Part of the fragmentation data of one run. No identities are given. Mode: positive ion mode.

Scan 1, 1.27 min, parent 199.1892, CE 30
strong: 199.1894
weak: 74.0967

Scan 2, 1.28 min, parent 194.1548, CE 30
strong: 194.1546
weak: 135.0444 98.0601

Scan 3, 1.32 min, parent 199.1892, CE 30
strong: 199.1895
weak: 74.0967

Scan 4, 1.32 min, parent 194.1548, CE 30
strong: 194.1546
weak: 135.0444 98.0603

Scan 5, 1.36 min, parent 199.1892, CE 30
strong: 199.1893
weak: 74.0966 84.0891

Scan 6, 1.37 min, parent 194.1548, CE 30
strong: 194.1546
weak: 135.0444 98.0600

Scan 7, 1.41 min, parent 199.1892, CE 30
strong: 199.1894
weak: 74.0967

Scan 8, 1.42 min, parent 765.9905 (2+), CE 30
strong: 104.1073 518.3238 459.2501 86.0967 146.9823 1013.6586
weak: 519.3258 313.2743 460.2525 1014.6505

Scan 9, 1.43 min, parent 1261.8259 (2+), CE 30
strong: 104.1073 518.3235 459.2496 1013.6581 1014.6602 519.3264 460.2533 86.0967
weak: 146.9823 313.2746 105.1108 1508.9952 1510.0093 510.3577

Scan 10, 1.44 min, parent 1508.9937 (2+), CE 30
strong: 104.1073 459.2497 518.3235 1013.6584 1508.9915 86.0967
weak: 146.9823 313.2751 510.3574

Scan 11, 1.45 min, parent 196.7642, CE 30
strong: 95.0858 84.0446 81.0701

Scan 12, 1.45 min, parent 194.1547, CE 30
strong: 194.1547
weak: 135.0445 98.0602

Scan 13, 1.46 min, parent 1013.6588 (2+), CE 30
strong: 104.1073 518.3234 459.2495 1013.6581 86.0966 146.9821
weak: 313.2747

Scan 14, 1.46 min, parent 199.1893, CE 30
strong: 199.1894
weak: 74.0966

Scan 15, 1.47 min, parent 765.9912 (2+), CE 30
strong: 104.1073 518.3233 459.2495 146.9823 86.0967 1013.6628 519.3272
weak: 460.2550 313.2736 1014.6506

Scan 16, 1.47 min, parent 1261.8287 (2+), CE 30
strong: 104.1073 518.3237 459.2498 1013.6589 1014.6642 519.3291 86.0966 460.2554
weak: 146.9823 313.2762 197.2247 1508.9673 1509.9777 105.1105 510.3569

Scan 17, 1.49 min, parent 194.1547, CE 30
strong: 194.1546
weak: 135.0445 98.0603

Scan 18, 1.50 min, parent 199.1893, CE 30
strong: 199.1894
weak: 74.0965 115.0757

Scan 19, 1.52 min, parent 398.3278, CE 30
strong: 398.3316 262.9228 89.0599 194.9370

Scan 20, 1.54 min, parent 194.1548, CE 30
strong: 194.1547
weak: 135.0445 98.0604

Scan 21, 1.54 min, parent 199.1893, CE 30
strong: 199.1894
weak: 74.0966

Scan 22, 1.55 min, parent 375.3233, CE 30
strong: 172.1337 173.1176 90.9769 125.0964 135.0800 97.1016 81.0702 107.0855

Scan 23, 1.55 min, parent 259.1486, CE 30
strong: 202.5879 85.5594 77.0858 174.0155 74.4538

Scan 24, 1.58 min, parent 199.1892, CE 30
strong: 199.1894
weak: 74.0968

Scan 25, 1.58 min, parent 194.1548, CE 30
strong: 194.1546
weak: 135.0445 98.0603

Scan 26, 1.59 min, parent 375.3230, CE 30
strong: 107.0857 109.1013 202.0280 135.0803 173.1174 85.1014 371.8870

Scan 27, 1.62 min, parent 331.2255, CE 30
strong: 331.2255

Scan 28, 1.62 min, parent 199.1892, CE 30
strong: 199.1894
weak: 74.0966 111.1174

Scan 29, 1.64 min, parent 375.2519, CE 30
strong: 375.2519
weak: 249.1106

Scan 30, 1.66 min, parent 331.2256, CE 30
strong: 331.2256
weak: 331.1313 331.3433

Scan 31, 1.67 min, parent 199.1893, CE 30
strong: 199.1894
weak: 74.0966

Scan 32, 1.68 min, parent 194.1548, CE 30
strong: 194.1547
weak: 135.0446 98.0599

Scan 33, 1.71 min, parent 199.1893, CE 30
strong: 199.1895
weak: 74.0967

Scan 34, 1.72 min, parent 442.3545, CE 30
strong: 442.3574 271.1550 344.7107 121.0656

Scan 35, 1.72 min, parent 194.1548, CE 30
strong: 194.1547
weak: 135.0444 98.0602

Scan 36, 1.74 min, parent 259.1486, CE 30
strong: 79.1232 123.9189 84.4183 199.4233

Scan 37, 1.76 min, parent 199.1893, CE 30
strong: 199.1895
weak: 74.0967

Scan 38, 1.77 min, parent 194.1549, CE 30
strong: 194.1546
weak: 135.0445 98.0603

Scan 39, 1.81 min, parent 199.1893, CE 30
strong: 199.1894
weak: 74.0966

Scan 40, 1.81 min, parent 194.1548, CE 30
strong: 194.1547
weak: 135.0445 98.0601

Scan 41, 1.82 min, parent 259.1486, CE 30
strong: 202.5907 106.4949 70.3428

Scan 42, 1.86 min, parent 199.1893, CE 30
strong: 199.1894
weak: 74.0967 100.0757

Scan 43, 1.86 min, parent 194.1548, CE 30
strong: 194.1546
weak: 135.0445 98.0605

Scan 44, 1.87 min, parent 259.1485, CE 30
strong: 202.5812 87.7061

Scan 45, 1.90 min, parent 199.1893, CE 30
strong: 199.1894
weak: 74.0966

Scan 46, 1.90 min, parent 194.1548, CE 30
strong: 194.1546
weak: 135.0445 98.0602

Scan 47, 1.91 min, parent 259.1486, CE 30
strong: 202.3649 141.5621

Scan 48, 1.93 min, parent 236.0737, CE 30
strong: 219.0482 104.0710 141.0005
weak: 236.0741 171.1205

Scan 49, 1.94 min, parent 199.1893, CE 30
strong: 199.1894
weak: 74.0967 83.0858

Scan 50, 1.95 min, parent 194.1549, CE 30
strong: 194.1547
weak: 135.0445 98.0603

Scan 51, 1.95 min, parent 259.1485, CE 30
strong: 202.5851 80.9476 117.3958 104.3139 169.4006 166.7435 131.1970 129.2646

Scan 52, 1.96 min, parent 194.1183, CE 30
strong: 194.1206 135.0445
weak: 98.0602

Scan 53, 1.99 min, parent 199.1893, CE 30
strong: 199.1894
weak: 74.0966

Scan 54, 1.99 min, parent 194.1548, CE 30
strong: 194.1546
weak: 135.0445 98.0603

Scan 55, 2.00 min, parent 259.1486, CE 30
strong: 201.1019 140.4432 126.5388 127.9382

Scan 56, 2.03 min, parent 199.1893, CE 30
strong: 199.1895
weak: 74.0967 83.0857

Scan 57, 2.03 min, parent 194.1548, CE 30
strong: 194.1546
weak: 135.0444 98.0602

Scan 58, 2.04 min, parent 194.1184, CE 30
strong: 194.1206 135.0447
weak: 98.0604

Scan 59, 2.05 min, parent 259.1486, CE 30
strong: 201.0959 114.7651 133.4192 84.9612

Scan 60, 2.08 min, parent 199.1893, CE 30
strong: 199.1895
weak: 74.0966 83.0857

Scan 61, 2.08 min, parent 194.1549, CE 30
strong: 194.1547
weak: 135.0445 98.0604

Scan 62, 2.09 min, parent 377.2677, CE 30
strong: 377.2676
weak: 91.0821

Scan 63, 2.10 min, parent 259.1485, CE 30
strong: 201.0989 82.5722 167.7167

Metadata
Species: Homo sapiens
Instrument: Thermo Q Exactive Plus Orbitrap
Sample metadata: material: jejunum lumen supernatant; method: CSH, positive mode; time: time point 17; factor: Time point 17
Dataset: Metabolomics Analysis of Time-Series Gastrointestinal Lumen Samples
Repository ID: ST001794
